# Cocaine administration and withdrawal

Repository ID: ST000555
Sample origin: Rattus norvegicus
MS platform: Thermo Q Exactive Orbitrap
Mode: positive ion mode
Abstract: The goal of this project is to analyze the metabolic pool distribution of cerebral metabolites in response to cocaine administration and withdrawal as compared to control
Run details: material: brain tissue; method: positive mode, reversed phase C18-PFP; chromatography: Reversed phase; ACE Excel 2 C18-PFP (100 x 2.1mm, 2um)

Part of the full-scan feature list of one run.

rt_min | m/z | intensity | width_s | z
3.19 | 736.4 | 8.8e4 | 4 | -
3.19 | 754.7 | 6.5e4 | 3 | -
3.19 | 228.1 | 4.0e4 | 3 | -
3.19 | 172.2 | 3.9e4 | 26 | -
3.19 | 688.0 | 3.1e4 | 3 | -
3.19 | 725.6 | 5.4e4 | 4 | -
3.19 | 737.1 | 5.3e4 | 4 | -
3.19 | 839.1 | 4.9e4 | 3 | -
3.19 | 839.8 | 4.8e4 | 2 | -
3.19 | 753.4 | 4.3e4 | 2 | -
3.19 | 825.7 | 3.7e4 | 4 | -
3.19 | 277.1 | 3.0e4 | 4 | -
3.20 | 583.4 | 7.8e4 | 4 | -
3.20 | 769.9 | 5.4e4 | 7 | -
3.20 | 826.5 | 4.5e4 | 3 | -
3.20 | 359.3 | 4.0e4 | 3 | -
3.20 | 661.5 | 3.2e4 | 3 | -
3.21 | 204.4 | 6.2e4 | 4 | -
3.21 | 901.2 | 5.9e4 | 4 | -
3.21 | 216.2 | 4.1e4 | 5 | -
3.21 | 176.1 | 3.2e4 | 20 | -
3.21 | 881.3 | 3.2e4 | 4 | -
3.21 | 723.3 | 5.8e4 | 6 | 1
3.21 | 914.9 | 5.5e4 | 2 | 1
3.21 | 730.9 | 3.3e4 | 3 | -
3.21 | 918.7 | 3.1e4 | 6 | -
3.22 | 816.1 | 4.5e4 | 5 | -
3.22 | 908.0 | 4.0e4 | 4 | -
3.23 | 218.7 | 1.4e5 | 3 | -
3.23 | 785.4 | 1.2e5 | 3 | 1
3.23 | 241.1 | 7.3e4 | 2 | -
3.23 | 587.9 | 7.0e4 | 3 | -
3.23 | 770.7 | 6.1e4 | 3 | 1
3.23 | 235.3 | 5.2e4 | 3 | -
3.23 | 232.1 | 4.2e4 | 3 | -
3.23 | 697.5 | 3.9e4 | 3 | -
3.23 | 761.2 | 3.6e4 | 3 | -
3.23 | 582.6 | 3.6e4 | 3 | -
3.23 | 793.4 | 3.2e4 | 3 | -
3.23 | 370.3 | 3.1e4 | 2 | -
3.23 | 923.0 | 3.0e4 | 4 | 1
3.23 | 706.2 | 1.4e5 | 1 | -
3.23 | 698.0 | 9.4e4 | 2 | -
3.23 | 809.6 | 9.2e4 | 3 | -
3.23 | 718.5 | 7.1e4 | 2 | -
3.23 | 940.7 | 6.6e4 | 3 | 1
3.23 | 174.2 | 6.2e4 | 3 | -
3.23 | 808.5 | 4.8e4 | 5 | -
3.23 | 362.3 | 4.2e4 | 2 | -
3.23 | 313.1 | 3.9e4 | 2 | -
3.24 | 705.7 | 8.3e4 | 3 | -
3.24 | 704.5 | 7.7e4 | 3 | 1
3.24 | 250.2 | 4.8e4 | 3 | -
3.24 | 672.6 | 4.6e4 | 3 | -
3.24 | 678.2 | 4.6e4 | 3 | -
3.24 | 911.9 | 4.5e4 | 3 | -
3.24 | 604.3 | 4.1e4 | 2 | -
3.24 | 788.5 | 3.2e4 | 7 | -
3.25 | 762.3 | 7.2e4 | 3 | -
3.25 | 495.3 | 6.3e4 | 2 | -
3.25 | 727.1 | 5.8e4 | 3 | 1
3.25 | 105.1 | 4.7e4 | 63 | -
3.25 | 496.3 | 4.4e4 | 2 | 1
3.25 | 714.0 | 4.4e4 | 3 | -
3.25 | 648.5 | 3.4e4 | 3 | 1
3.25 | 729.1 | 3.3e4 | 3 | -
3.25 | 959.0 | 3.0e4 | 3 | -
3.25 | 892.7 | 1.1e5 | 3 | -
3.25 | 893.3 | 6.9e4 | 2 | -
3.25 | 222.2 | 3.4e4 | 6 | -
3.25 | 790.3 | 3.3e4 | 5 | -
3.25 | 913.9 | 3.3e4 | 5 | -
3.25 | 796.7 | 3.2e4 | 5 | -
3.26 | 315.1 | 7.0e4 | 2 | -
3.26 | 746.3 | 6.9e4 | 2 | -
3.26 | 714.5 | 5.1e4 | 2 | -
3.26 | 751.0 | 4.5e4 | 3 | 1
3.26 | 316.2 | 3.7e4 | 2 | -
3.26 | 162.1 | 3.4e4 | 20 | -
3.26 | 669.1 | 3.1e4 | 3 | 1
3.27 | 995.2 | 1.4e5 | 2 | 1
3.27 | 550.3 | 4.2e4 | 2 | 1
3.27 | 206.1 | 4.1e4 | 4 | -
3.27 | 819.4 | 3.2e4 | 4 | 1
3.27 | 745.8 | 3.2e4 | 4 | -
3.28 | 860.4 | 1.4e5 | 3 | 1
3.28 | 223.1 | 6.8e4 | 3 | -
3.28 | 748.1 | 4.2e4 | 4 | -
3.28 | 804.5 | 4.1e4 | 8 | -
3.28 | 328.3 | 3.6e4 | 2 | -
3.28 | 903.2 | 9.5e4 | 3 | 1
3.28 | 195.1 | 8.2e4 | 21 | -
3.28 | 194.1 | 6.8e4 | 3 | -
3.28 | 688.7 | 5.2e4 | 4 | 1
3.28 | 177.0 | 3.8e4 | 20 | -
3.28 | 759.4 | 3.1e4 | 7 | -
3.29 | 731.0 | 7.3e4 | 3 | 1
3.29 | 193.2 | 4.3e4 | 2 | -
3.29 | 871.6 | 3.3e4 | 6 | -
3.29 | 866.2 | 3.2e4 | 3 | -
3.30 | 901.0 | 1.1e5 | 2 | -
3.30 | 744.1 | 6.8e4 | 3 | -
3.30 | 732.7 | 6.2e4 | 5 | -
3.30 | 866.9 | 3.8e4 | 3 | -
3.30 | 763.9 | 3.2e4 | 5 | 1
3.30 | 743.6 | 8.7e4 | 2 | -
3.30 | 639.3 | 6.4e4 | 5 | -
3.30 | 213.0 | 5.3e4 | 10 | -
3.30 | 733.2 | 4.1e4 | 5 | 1
3.30 | 569.5 | 3.9e4 | 3 | -
3.30 | 547.3 | 3.5e4 | 1 | -
3.30 | 206.9 | 3.3e4 | 14 | -
3.30 | 141.2 | 3.2e4 | 6 | -
3.30 | 803.5 | 3.1e4 | 1 | -
3.30 | 899.8 | 3.0e4 | 8 | -
3.31 | 880.2 | 4.2e4 | 3 | -
3.31 | 636.2 | 4.2e4 | 2 | -
3.31 | 832.3 | 3.4e4 | 3 | -
3.32 | 186.1 | 1.1e5 | 20 | -
3.32 | 462.4 | 6.3e4 | 2 | -
3.32 | 463.4 | 4.5e4 | 2 | 1
3.32 | 880.8 | 3.6e4 | 3 | -
3.32 | 761.9 | 4.6e4 | 5 | -
3.32 | 918.6 | 3.9e4 | 3 | -
3.33 | 769.1 | 1.3e5 | 3 | -
3.33 | 914.3 | 9.3e4 | 3 | -
3.34 | 783.1 | 9.8e4 | 3 | 1
3.34 | 782.2 | 8.7e4 | 3 | -
3.34 | 913.8 | 7.0e4 | 4 | -
3.34 | 934.4 | 3.9e4 | 4 | -
3.34 | 698.4 | 3.1e4 | 3 | -
3.35 | 635.9 | 1.1e5 | 2 | -
3.35 | 119.1 | 6.7e4 | 51 | -
3.35 | 173.0 | 6.1e4 | 27 | -
3.35 | 813.6 | 3.6e4 | 3 | -
3.35 | 819.1 | 3.2e4 | 2 | 1
3.35 | 301.0 | 4.7e4 | 3 | -
3.35 | 594.3 | 3.0e4 | 3 | -
3.36 | 924.5 | 1.4e5 | 2 | 1
3.36 | 707.4 | 5.6e4 | 2 | -
3.36 | 894.8 | 4.9e4 | 3 | -
3.36 | 789.5 | 3.7e4 | 5 | -
3.36 | 350.2 | 3.5e4 | 3 | -
3.37 | 214.0 | 1.2e5 | 4 | 1
3.37 | 87.2 | 1.2e5 | 93 | -
3.37 | 804.1 | 6.0e4 | 2 | 1
3.37 | 645.5 | 5.5e4 | 2 | -
3.37 | 788.9 | 4.8e4 | 3 | -
3.37 | 280.2 | 4.4e4 | 3 | -
3.37 | 343.2 | 3.6e4 | 2 | 1
3.37 | 794.0 | 3.5e4 | 5 | -
3.37 | 878.4 | 3.1e4 | 2 | -
3.37 | 702.7 | 3.1e4 | 4 | -
3.37 | 801.8 | 3.1e4 | 7 | -
3.37 | 197.1 | 1.2e5 | 5 | -
3.37 | 839.2 | 1.1e5 | 3 | 1
3.37 | 859.7 | 7.6e4 | 3 | -
3.37 | 896.7 | 6.3e4 | 3 | 1
3.37 | 802.4 | 6.3e4 | 3 | -
3.37 | 948.5 | 5.0e4 | 3 | 1
3.37 | 644.8 | 4.5e4 | 3 | -
3.37 | 841.0 | 4.2e4 | 3 | 1
3.37 | 175.0 | 4.2e4 | 20 | -
3.38 | 803.4 | 5.5e4 | 3 | -
3.38 | 895.7 | 5.1e4 | 2 | -
3.38 | 791.5 | 4.4e4 | 4 | -
3.38 | 378.1 | 3.3e4 | 2 | -
3.39 | 756.7 | 8.4e4 | 3 | -
3.39 | 656.3 | 5.5e4 | 2 | -
3.39 | 874.4 | 5.1e4 | 3 | 1
3.39 | 836.9 | 4.4e4 | 3 | -
3.39 | 613.5 | 3.8e4 | 4 | -
3.39 | 971.8 | 3.2e4 | 4 | 1
3.39 | 591.2 | 3.2e4 | 2 | -
3.39 | 315.9 | 3.1e4 | 2 | -
3.40 | 791.0 | 5.4e4 | 3 | -
3.40 | 777.5 | 3.3e4 | 4 | 1
3.40 | 996.3 | 4.5e4 | 4 | -
3.40 | 897.9 | 2.9e4 | 5 | 1
3.41 | 184.2 | 1.1e5 | 3 | -
3.41 | 292.2 | 4.4e4 | 2 | -
3.41 | 740.3 | 3.3e4 | 3 | -
3.41 | 889.4 | 3.1e4 | 3 | -
3.42 | 95.4 | 1.1e5 | 5 | -
3.42 | 244.1 | 4.3e4 | 2 | -
3.42 | 739.7 | 3.6e4 | 3 | -
3.42 | 664.6 | 3.2e4 | 4 | 1
3.42 | 747.7 | 3.1e4 | 5 | -
3.42 | 598.3 | 3.0e4 | 3 | -
3.42 | 209.0 | 3.7e4 | 13 | -
3.43 | 187.0 | 6.6e4 | 21 | -
3.43 | 372.2 | 5.9e4 | 2 | 1
3.43 | 882.2 | 3.8e4 | 4 | -
3.43 | 923.1 | 3.6e4 | 3 | 1
3.43 | 278.1 | 3.0e4 | 6 | -
3.44 | 377.2 | 6.3e4 | 2 | -
3.44 | 726.3 | 4.1e4 | 3 | -
3.44 | 645.3 | 3.8e4 | 2 | 1
3.45 | 263.9 | 1.3e5 | 2 | -
3.45 | 469.2 | 8.0e4 | 2 | -
3.45 | 870.4 | 7.5e4 | 3 | 1
3.45 | 996.9 | 3.8e4 | 5 | -
3.45 | 735.4 | 3.1e4 | 3 | 1
3.45 | 103.2 | 4.6e4 | 22 | -
3.45 | 918.5 | 3.7e4 | 6 | -
3.45 | 622.2 | 3.4e4 | 2 | -
3.46 | 725.5 | 5.0e4 | 4 | -
3.46 | 689.7 | 3.9e4 | 1 | -
3.47 | 208.1 | 6.7e4 | 3 | -
3.47 | 326.8 | 6.3e4 | 3 | -
3.47 | 732.2 | 6.0e4 | 5 | -
3.47 | 131.3 | 4.1e4 | 4 | -
3.47 | 688.9 | 4.0e4 | 4 | -
3.48 | 652.3 | 1.4e5 | 2 | 1
3.48 | 726.6 | 6.6e4 | 2 | -
3.48 | 166.2 | 1.4e5 | 3 | -
3.48 | 704.5 | 7.4e4 | 2 | 1
3.48 | 313.0 | 4.6e4 | 4 | -
3.48 | 258.1 | 3.3e4 | 3 | -
3.49 | 884.4 | 1.1e5 | 3 | -
3.49 | 598.8 | 1.0e5 | 3 | -
3.49 | 883.6 | 8.0e4 | 4 | -
3.49 | 449.8 | 7.5e4 | 2 | -
3.49 | 919.8 | 6.3e4 | 2 | -
3.49 | 607.7 | 5.5e4 | 3 | 1
3.49 | 415.2 | 5.5e4 | 3 | -
3.49 | 775.6 | 5.3e4 | 3 | -
3.49 | 764.7 | 4.7e4 | 3 | -
3.49 | 818.7 | 4.4e4 | 4 | -
3.49 | 787.8 | 4.0e4 | 3 | 1
3.49 | 774.5 | 3.3e4 | 3 | -
3.49 | 821.5 | 3.2e4 | 3 | -
3.49 | 959.9 | 3.2e4 | 3 | -
3.49 | 900.2 | 3.2e4 | 3 | -
3.49 | 687.7 | 3.1e4 | 2 | -
3.49 | 299.1 | 3.1e4 | 4 | -
3.49 | 739.0 | 3.0e4 | 3 | -
3.50 | 604.7 | 1.3e5 | 1 | 1
3.50 | 376.4 | 1.1e5 | 3 | -
3.50 | 603.7 | 8.4e4 | 3 | -
3.50 | 736.4 | 7.7e4 | 2 | -
3.50 | 683.3 | 4.5e4 | 3 | -
3.50 | 691.7 | 4.5e4 | 4 | 1
3.50 | 882.1 | 4.3e4 | 2 | -
3.50 | 769.7 | 4.2e4 | 3 | -
3.50 | 765.8 | 3.9e4 | 4 | -
3.50 | 854.9 | 3.8e4 | 3 | 1
3.50 | 671.0 | 3.7e4 | 3 | -
3.50 | 562.9 | 3.7e4 | 1 | -
3.50 | 352.2 | 3.6e4 | 3 | -
3.50 | 759.6 | 3.5e4 | 2 | -
3.50 | 580.1 | 3.5e4 | 2 | -
3.50 | 719.6 | 3.5e4 | 2 | -
3.50 | 794.8 | 3.4e4 | 3 | -
3.50 | 925.3 | 3.0e4 | 4 | -
3.50 | 884.0 | 1.1e5 | 2 | 1
3.50 | 448.8 | 1.1e5 | 3 | -
3.50 | 136.2 | 1.1e5 | 2 | -
3.50 | 602.7 | 1.0e5 | 2 | -
3.50 | 359.2 | 9.4e4 | 3 | -
3.50 | 423.2 | 9.1e4 | 3 | -
3.50 | 134.3 | 9.1e4 | 3 | -
3.50 | 314.9 | 8.9e4 | 3 | -
3.50 | 381.8 | 8.1e4 | 2 | -
3.50 | 330.9 | 8.0e4 | 2 | -
3.50 | 298.0 | 7.5e4 | 3 | -
3.50 | 270.1 | 7.3e4 | 2 | -
3.50 | 316.0 | 7.0e4 | 2 | -
3.50 | 927.8 | 6.8e4 | 2 | 1
3.50 | 606.8 | 6.7e4 | 2 | -
3.50 | 746.5 | 6.6e4 | 3 | -
3.50 | 689.5 | 5.6e4 | 2 | -
3.50 | 579.1 | 5.4e4 | 3 | -
3.50 | 785.2 | 5.0e4 | 3 | -
3.50 | 776.7 | 4.5e4 | 2 | -
3.50 | 858.4 | 4.1e4 | 4 | -
3.50 | 332.0 | 3.9e4 | 3 | -
3.50 | 685.1 | 3.9e4 | 4 | -
3.50 | 318.2 | 3.9e4 | 4 | -
3.50 | 240.0 | 3.9e4 | 3 | -
3.50 | 635.4 | 3.8e4 | 3 | 1
3.50 | 771.2 | 3.8e4 | 3 | -
3.50 | 317.0 | 3.7e4 | 3 | -
3.50 | 754.5 | 3.6e4 | 3 | -
3.50 | 806.6 | 3.6e4 | 2 | -
3.50 | 426.2 | 3.6e4 | 3 | -
3.50 | 758.6 | 3.6e4 | 3 | -
3.50 | 656.4 | 3.4e4 | 2 | -
3.50 | 311.4 | 3.3e4 | 4 | -
3.50 | 669.5 | 3.2e4 | 3 | -
3.50 | 863.2 | 3.1e4 | 4 | -
3.50 | 743.7 | 3.1e4 | 2 | -
3.50 | 241.1 | 3.0e4 | 3 | -
3.51 | 179.3 | 1.2e5 | 2 | -
3.51 | 250.0 | 9.8e4 | 2 | -
3.51 | 445.9 | 9.2e4 | 3 | -
3.51 | 796.5 | 9.1e4 | 2 | 1
3.51 | 255.2 | 8.4e4 | 2 | 1
3.51 | 446.9 | 7.0e4 | 3 | -
3.51 | 448.0 | 6.6e4 | 3 | -
3.51 | 311.9 | 6.0e4 | 3 | -
3.51 | 592.9 | 5.9e4 | 2 | -
3.51 | 375.6 | 5.9e4 | 1 | -
3.51 | 424.2 | 5.4e4 | 4 | -
3.51 | 445.0 | 5.2e4 | 2 | -
3.51 | 745.7 | 5.1e4 | 3 | 1
3.51 | 690.8 | 4.7e4 | 2 | -
3.51 | 425.2 | 4.6e4 | 3 | -
3.51 | 215.1 | 4.5e4 | 4 | -
3.51 | 611.3 | 3.9e4 | 3 | -
3.51 | 843.9 | 3.7e4 | 4 | 1
3.51 | 468.2 | 3.6e4 | 2 | -
3.51 | 427.2 | 3.3e4 | 2 | -
3.51 | 450.7 | 3.1e4 | 3 | -
3.51 | 953.9 | 3.1e4 | 3 | -
3.51 | 757.4 | 3.0e4 | 5 | -
3.52 | 202.0 | 7.0e4 | 6 | -
3.52 | 588.5 | 4.6e4 | 3 | -
3.52 | 314.0 | 3.8e4 | 3 | -
3.52 | 329.8 | 3.6e4 | 5 | -
3.52 | 238.2 | 3.2e4 | 2 | -
3.52 | 885.4 | 3.1e4 | 3 | -
3.52 | 682.2 | 3.1e4 | 3 | -
3.52 | 289.2 | 4.2e4 | 2 | -
3.52 | 961.1 | 3.9e4 | 2 | -
3.52 | 825.0 | 3.1e4 | 3 | -
3.53 | 214.0 | 8.5e4 | 3 | -
3.53 | 851.0 | 6.8e4 | 2 | 1
3.53 | 859.4 | 5.5e4 | 2 | 1
3.53 | 117.2 | 4.8e4 | 5 | -
3.53 | 140.2 | 3.9e4 | 2 | -
3.54 | 186.1 | 1.2e5 | 13 | -
3.54 | 260.1 | 4.3e4 | 2 | -
3.54 | 696.4 | 8.5e4 | 2 | 1
3.54 | 895.8 | 8.3e4 | 2 | -
3.54 | 631.0 | 6.5e4 | 2 | -
3.54 | 218.0 | 5.5e4 | 5 | -
3.54 | 686.2 | 5.4e4 | 3 | 1
3.54 | 340.3 | 4.6e4 | 2 | -
3.55 | 817.6 | 4.3e4 | 4 | -
3.55 | 685.9 | 3.8e4 | 3 | -
3.56 | 390.3 | 8.4e4 | 2 | -
3.56 | 391.3 | 3.7e4 | 4 | -
3.57 | 824.6 | 7.8e4 | 2 | 1
3.57 | 416.4 | 4.0e4 | 2 | -
3.57 | 889.4 | 3.9e4 | 3 | -
3.57 | 207.0 | 3.9e4 | 7 | -
3.58 | 848.0 | 7.0e4 | 4 | 1
3.58 | 208.1 | 5.4e4 | 2 | -
3.58 | 209.0 | 4.6e4 | 22 | -
3.58 | 621.2 | 3.7e4 | 3 | 1
3.58 | 835.9 | 3.5e4 | 5 | 1
3.58 | 842.2 | 3.3e4 | 4 | 1
3.59 | 847.7 | 3.5e4 | 3 | 1
3.59 | 970.8 | 3.2e4 | 3 | -
3.59 | 125.2 | 3.0e4 | 22 | -
3.60 | 343.2 | 1.1e5 | 2 | 1
3.60 | 372.2 | 5.3e4 | 2 | -
3.60 | 953.4 | 4.0e4 | 7 | -
3.60 | 346.2 | 3.9e4 | 2 | -
3.60 | 838.9 | 3.3e4 | 2 | -
3.60 | 761.9 | 3.2e4 | 4 | -
3.60 | 924.8 | 3.0e4 | 2 | 1
3.60 | 347.3 | 3.0e4 | 3 | -
3.60 | 204.2 | 1.3e5 | 2 | -
3.60 | 306.2 | 1.1e5 | 2 | 1
3.60 | 220.9 | 4.6e4 | 2 | -
3.60 | 868.7 | 4.3e4 | 3 | -
3.60 | 260.1 | 3.6e4 | 3 | -
3.60 | 342.5 | 3.1e4 | 4 | -
3.61 | 95.6 | 1.4e5 | 9 | -
3.61 | 688.6 | 4.8e4 | 3 | -
3.61 | 869.2 | 4.3e4 | 3 | -
3.61 | 382.0 | 4.2e4 | 4 | 1
3.61 | 892.0 | 4.2e4 | 2 | 1
3.61 | 224.1 | 4.2e4 | 9 | -
3.61 | 970.3 | 4.1e4 | 6 | -
3.61 | 832.1 | 3.5e4 | 4 | -
3.61 | 369.4 | 3.0e4 | 2 | -
3.61 | 740.4 | 1.0e5 | 2 | -
3.61 | 829.3 | 9.9e4 | 4 | -
3.61 | 370.8 | 9.6e4 | 2 | -
3.61 | 691.0 | 6.5e4 | 2 | -
3.61 | 362.4 | 4.9e4 | 3 | -
3.61 | 831.6 | 3.4e4 | 2 | -
3.62 | 745.6 | 4.6e4 | 3 | -
3.62 | 438.3 | 4.5e4 | 2 | -
3.62 | 823.8 | 3.4e4 | 5 | -
3.62 | 933.5 | 3.1e4 | 4 | -
3.63 | 813.1 | 1.3e5 | 3 | 1
3.63 | 745.3 | 4.3e4 | 5 | -
3.63 | 304.2 | 4.2e4 | 3 | 1
3.63 | 421.4 | 3.9e4 | 2 | -
3.63 | 174.2 | 3.9e4 | 13 | -
3.63 | 861.0 | 3.5e4 | 3 | -
3.63 | 973.9 | 3.4e4 | 3 | -
3.64 | 891.6 | 9.1e4 | 1 | 1
3.64 | 162.0 | 5.5e4 | 4 | -
3.64 | 377.2 | 3.3e4 | 2 | -
3.64 | 145.2 | 1.2e5 | 13 | -
